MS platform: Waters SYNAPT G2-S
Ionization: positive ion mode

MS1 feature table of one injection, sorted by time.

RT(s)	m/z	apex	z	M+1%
336	381.2462	3.6e2	-	-
341	157.9745	7.7e2	-	-
341	286.3087	6.6e2	-	-
341	836.7620	6.1e2	-	-
341	241.2715	5.4e2	-	-
341	268.9777	4.8e2	-	-
341	561.3709	4.4e2	-	-
344	310.2197	6.1e2	-	-
344	241.2343	6.0e2	-	-
344	264.1950	5.4e2	-	-
344	311.2037	5.3e2	-	-
344	158.0125	4.8e2	-	-
344	423.2401	4.6e2	-	-
349	280.1894	1.0e3	-	-
349	170.1288	8.6e2	-	-
349	711.2033	5.1e2	-	-
349	234.1854	4.9e2	-	-
349	844.6299	4.7e2	-	-
349	795.7153	4.7e2	-	-
349	149.0956	4.3e2	-	-
349	332.2112	4.2e2	-	-
353	274.1696	5.6e2	-	-
353	483.2184	5.3e2	-	-
353	175.1443	4.8e2	-	-
353	259.2814	4.6e2	-	-
353	489.0507	3.9e2	-	-
353	696.4323	3.4e2	-	-
356	585.2832	9.1e2	-	-
356	357.0089	7.1e2	-	-
356	837.2410	6.0e2	-	-
356	786.5966	5.7e2	-	-
356	796.7224	5.3e2	-	-
356	100.9575	4.0e2	-	-
356	389.2497	2.9e2	-	-
361	281.1850	5.8e2	-	-
361	179.0644	5.7e2	-	-
361	164.1072	5.5e2	-	-
361	351.1525	4.8e2	-	-
361	233.1604	4.7e2	-	-
365	731.3399	5.7e2	-	-
365	253.1897	5.2e2	-	-
365	165.9902	5.0e2	-	-
365	247.1258	4.8e2	-	-
365	351.1389	4.6e2	-	-
369	687.3170	9.3e2	-	-
369	643.2879	7.9e2	-	-
369	710.4070	6.2e2	-	-
369	292.1897	5.2e2	-	-
369	319.2828	4.7e2	-	-
369	222.1114	3.7e2	-	-
373	556.4367	1.0e3	-	-
373	666.3863	1.0e3	-	-
373	119.0878	7.8e2	-	-
373	577.3639	6.6e2	-	-
373	241.2704	6.1e2	-	-
373	379.1934	4.2e2	-	-
373	672.5226	3.7e2	-	-
373	154.1230	3.7e2	-	-
378	512.4124	9.7e2	-	-
378	432.2778	8.3e2	-	-
378	176.1283	7.4e2	-	-
378	822.7440	6.8e2	-	-
378	164.0067	5.5e2	-	-
378	837.7557	5.3e2	-	-
378	343.0144	5.1e2	-	-
378	211.1437	4.0e2	-	-
378	344.2276	3.0e2	-	-
381	402.2325	1.0e3	-	-
381	503.1041	9.4e2	-	-
381	652.4056	6.5e2	-	-
381	270.2165	4.7e2	-	-
381	158.1537	3.9e2	-	-
385	125.1089	9.0e2	-	-
385	824.7604	7.6e2	-	-
385	174.0902	7.0e2	-	-
385	105.9543	5.1e2	-	-
385	391.3384	5.0e2	-	-
385	808.7309	4.4e2	-	-
390	312.1535	7.8e2	-	-
390	457.3023	4.7e2	-	-
390	600.4660	4.4e2	-	-
390	540.4421	3.9e2	-	-
393	162.0084	9.5e2	-	-
393	347.3145	9.0e2	-	-
393	836.7631	5.9e2	-	-
393	280.0948	5.1e2	-	-
402	211.9131	6.1e2	-	-
402	250.1904	6.1e2	-	-
406	401.2341	6.0e2	-	-
410	696.4292	4.8e2	-	-
413	225.1599	1.0e3	-	-
413	166.0862	8.7e2	-	-
413	324.1983	8.6e2	-	-
413	439.1911	8.0e2	-	-
413	764.2118	7.7e2	-	-
413	256.9632	7.2e2	-	-
413	796.7326	6.4e2	-	-
413	286.3086	6.2e2	-	-
413	497.2292	6.2e2	-	-
418	125.1073	1.0e3	-	-
418	206.1290	1.0e3	-	-
418	215.1255	9.3e2	-	-
418	239.1747	8.2e2	-	-
418	325.2094	8.0e2	-	-
418	316.2092	7.6e2	-	-
418	689.2003	7.3e2	-	-
418	164.1277	7.2e2	-	-
418	200.1276	7.2e2	-	-
418	132.1021	7.0e2	-	-
418	135.1199	6.5e2	-	-
418	175.1322	6.2e2	-	-
418	585.2835	6.1e2	-	-
418	296.2943	6.0e2	-	-
418	357.2400	6.0e2	-	-
418	337.1028	6.0e2	-	-
418	241.1791	5.5e2	-	-
418	838.2233	5.1e2	-	-
422	195.1573	1.0e3	-	-
422	289.1402	9.6e2	-	-
422	275.1089	8.0e2	-	-
422	365.1354	7.2e2	-	-
422	181.1332	6.7e2	-	-
422	239.1458	6.4e2	-	-
422	207.1334	6.1e2	-	-
422	225.1958	6.0e2	-	-
422	459.2863	5.8e2	-	-
422	445.2882	5.8e2	-	-
422	221.1386	5.8e2	-	-
422	182.1165	5.6e2	-	-
422	184.1811	5.2e2	-	-
427	371.0993	1.0e3	-	-
427	212.1636	1.0e3	-	-
427	689.1918	9.4e2	-	-
427	310.2190	9.3e2	-	-
427	237.1597	9.1e2	-	-
427	613.1737	9.1e2	-	-
427	335.1236	8.7e2	-	-
427	168.0474	8.2e2	-	-
427	152.0705	7.7e2	-	-
427	489.3138	7.6e2	-	-
427	324.9847	7.2e2	-	-
427	701.4016	6.5e2	-	-
427	235.1277	6.2e2	-	-
427	780.2428	6.1e2	-	-
427	485.2995	6.1e2	-	-
427	190.1068	6.0e2	-	-
427	274.1659	5.6e2	-	-
427	270.2162	5.3e2	-	-
427	621.3918	5.2e2	-	-
427	159.1125	5.2e2	-	-
427	430.3849	4.5e2	-	-
427	182.0800	4.3e2	-	-
427	374.3399	4.2e2	-	-
430	384.2241	9.8e2	-	-
430	206.1383	9.2e2	-	-
430	311.2025	8.6e2	-	-
430	509.3554	8.1e2	-	-
430	198.1593	6.7e2	-	-
430	295.1275	6.5e2	-	-
430	556.4377	6.3e2	-	-
430	652.4053	6.1e2	-	-
430	262.1791	6.0e2	-	-
430	197.1281	5.9e2	-	-
430	170.1172	5.9e2	-	-
430	335.1652	5.6e2	-	-
430	305.1852	5.4e2	-	-
430	478.2931	5.3e2	-	-
430	149.0817	5.3e2	-	-
430	185.1168	4.8e2	-	-
430	381.2495	4.3e2	-	-
430	155.0828	4.1e2	-	-
430	135.0807	4.0e2	-	-
435	592.2490	1.1e3	1	49
435	194.8858	1.1e3	-	-
435	384.2183	8.7e2	-	-
435	146.0928	8.6e2	-	-
435	223.0625	8.6e2	-	-
435	164.0915	8.4e2	-	-
435	380.2922	8.3e2	-	-
435	399.2485	8.3e2	-	-
435	409.2680	8.2e2	-	-
435	194.1014	8.0e2	-	-
435	187.0582	7.5e2	-	-
435	326.9614	7.2e2	-	-
435	160.1079	7.2e2	-	-
435	253.1909	7.1e2	-	-
435	152.1065	7.0e2	-	-
435	441.2955	6.8e2	-	-
435	126.1280	6.8e2	-	-
435	290.1726	6.5e2	-	-
435	349.1826	6.2e2	-	-
435	391.2818	6.0e2	-	-
435	265.1762	6.0e2	-	-
435	312.2148	5.9e2	-	-
435	348.1564	5.8e2	-	-
435	264.1954	5.6e2	-	-
435	251.1472	5.6e2	-	-
439	343.9904	1.1e3	-	-
439	192.8879	1.0e3	-	-
439	297.0210	9.2e2	-	-
